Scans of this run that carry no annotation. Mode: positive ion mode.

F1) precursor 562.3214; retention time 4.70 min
m/z: 147.041 177.056 191.065 226.119 245.117 288.122 336.154 337.154 403.237 431.232 449.236 450.239 560.212 560.250 562.324
abundance: 6 5 5 8 5 5 19 5 7 5 47 15 6 7 100

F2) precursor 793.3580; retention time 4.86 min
m/z: 163.036 793.361
abundance: 4 100

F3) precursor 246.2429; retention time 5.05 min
m/z: 88.076 106.084 161.110 179.069 228.233 246.244
abundance: 9 6 5 5 20 100

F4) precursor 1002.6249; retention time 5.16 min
m/z: 195.090 293.184 392.256 663.402 1002.618
abundance: 6 7 6 6 100

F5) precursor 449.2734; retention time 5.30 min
m/z: 165.138 221.128 266.183 449.274
abundance: 7 10 5 100

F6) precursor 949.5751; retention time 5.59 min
m/z: 263.172 519.361 630.424 949.573
abundance: 6 5 7 100

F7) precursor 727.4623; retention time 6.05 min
m/z: 72.081 86.094 157.135 171.114 185.130 245.183 295.165 296.169 313.177 314.179 366.235 367.246 384.248 385.259 394.234 395.237 396.240 412.245 413.249 414.239 483.282 484.283 596.364
abundance: 9 5 13 7 6 9 30 6 48 15 6 5 15 6 87 25 6 100 41 9 100 28 13

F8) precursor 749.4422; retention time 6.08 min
m/z: 437.273 523.271 590.361 618.347 636.358 637.364 638.379 705.419 749.443
abundance: 3 5 3 3 20 7 3 4 100

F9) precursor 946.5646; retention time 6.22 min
m/z: 832.490 946.568
abundance: 12 100

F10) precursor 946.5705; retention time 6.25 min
m/z: 673.367 832.473 946.570
abundance: 14 19 100

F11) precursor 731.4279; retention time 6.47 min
m/z: 618.350 619.328 731.430
abundance: 16 5 100

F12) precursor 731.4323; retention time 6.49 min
m/z: 505.264 572.340 618.351 619.348 731.432
abundance: 4 3 18 7 100

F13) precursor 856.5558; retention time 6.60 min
m/z: 86.094 155.076 198.150 227.174 311.234 312.230 320.161 321.160 396.329 424.317 425.320 433.241 537.399 538.409
abundance: 5 5 9 7 100 20 32 9 6 86 25 7 17 10

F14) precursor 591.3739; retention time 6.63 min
m/z: 319.205 346.211 365.205 380.247 432.280 433.292 478.290 479.296 480.295 591.373
abundance: 7 5 14 5 9 5 46 13 5 100

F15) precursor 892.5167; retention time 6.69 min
m/z: 745.440 746.443 892.516
abundance: 8 3 100

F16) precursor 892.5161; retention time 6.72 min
m/z: 745.448 746.445 747.455 892.515
abundance: 9 3 2 100

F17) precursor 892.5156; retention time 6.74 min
m/z: 745.448 746.449 747.462 892.514
abundance: 8 4 1 100

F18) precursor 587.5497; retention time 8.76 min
m/z: 587.549
abundance: 100

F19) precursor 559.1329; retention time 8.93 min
m/z: 559.132 559.419 559.522
abundance: 100 5 6

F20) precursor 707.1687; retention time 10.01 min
m/z: 707.172
abundance: 100

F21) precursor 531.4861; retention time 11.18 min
m/z: 90.977 158.961 195.971 226.950 263.959 295.894 368.956 386.959 531.486
abundance: 8 10 11 7 6 5 6 5 100

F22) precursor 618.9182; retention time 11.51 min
m/z: 195.969 237.980 317.882 331.952 368.954 393.968 455.983 475.990 477.990 540.006 558.021 615.582 616.587
abundance: 13 12 20 16 17 23 17 23 34 100 40 17 23

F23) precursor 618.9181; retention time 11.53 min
m/z: 237.986 295.895 317.878 351.962 353.962 393.968 413.983 415.969 455.994 475.996 477.980 540.004 558.017 615.582
abundance: 15 16 37 15 17 17 17 35 16 21 28 100 37 19

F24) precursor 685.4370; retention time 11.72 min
m/z: 195.974 237.984 253.934 295.898 317.879 368.953 408.943 436.942 683.436 685.439
abundance: 3 3 2 5 4 6 2 3 3 100

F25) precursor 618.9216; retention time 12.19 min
m/z: 152.967 195.968 295.898 331.958 393.973 413.975 415.973 455.981 475.992 477.991 540.008 541.008 558.013 615.585 616.583
abundance: 16 21 20 17 26 16 17 15 29 27 100 16 36 72 75

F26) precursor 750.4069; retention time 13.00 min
m/z: 158.963 226.949 295.892 317.878 436.945 476.923 544.920 709.381 710.383 711.382 712.387
abundance: 5 5 7 5 6 4 8 100 53 57 23

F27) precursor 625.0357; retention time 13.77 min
m/z: 393.970 475.994 477.991 540.006 558.017 622.029 623.032
abundance: 2 3 4 11 4 100 18

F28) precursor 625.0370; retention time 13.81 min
m/z: 393.971 455.987 475.994 477.989 540.006 558.017 622.029 623.032
abundance: 2 2 2 5 12 4 100 18

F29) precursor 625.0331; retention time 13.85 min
m/z: 393.972 455.988 475.994 477.989 540.006 558.017 622.029 623.031
abundance: 2 2 2 4 11 4 100 18

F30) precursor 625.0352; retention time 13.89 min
m/z: 393.971 455.987 475.994 477.989 540.006 558.016 622.029 623.032
abundance: 2 2 2 4 11 4 100 18

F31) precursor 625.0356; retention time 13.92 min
m/z: 393.971 413.976 455.988 475.994 477.989 540.007 558.017 622.029 623.032
abundance: 3 2 2 3 5 12 5 100 17

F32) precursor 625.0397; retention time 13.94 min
m/z: 393.970 455.986 475.992 477.989 540.006 558.017 622.029 623.032
abundance: 2 2 2 4 11 4 100 17

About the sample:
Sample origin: Coffea arabica
Acquired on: maXis
Study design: Coffee products (ground, whole-bean and brewed) were profiled by untargeted LC-MS/MS as part of a food metabolomics class project. The design compares solid coffee extracts with brewed liquid coffee extracts across commercial products.
Material: solid coffee (ground or whole beans)
Latitude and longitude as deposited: 32.87 N, 117.23 W
Extract: ethanol-water (19:1)
Coffee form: ground
Method: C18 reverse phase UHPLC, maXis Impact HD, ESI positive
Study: Sytem wide MS class 2018 Food group 3 coffee
Keywords: coffee, food, GFOP
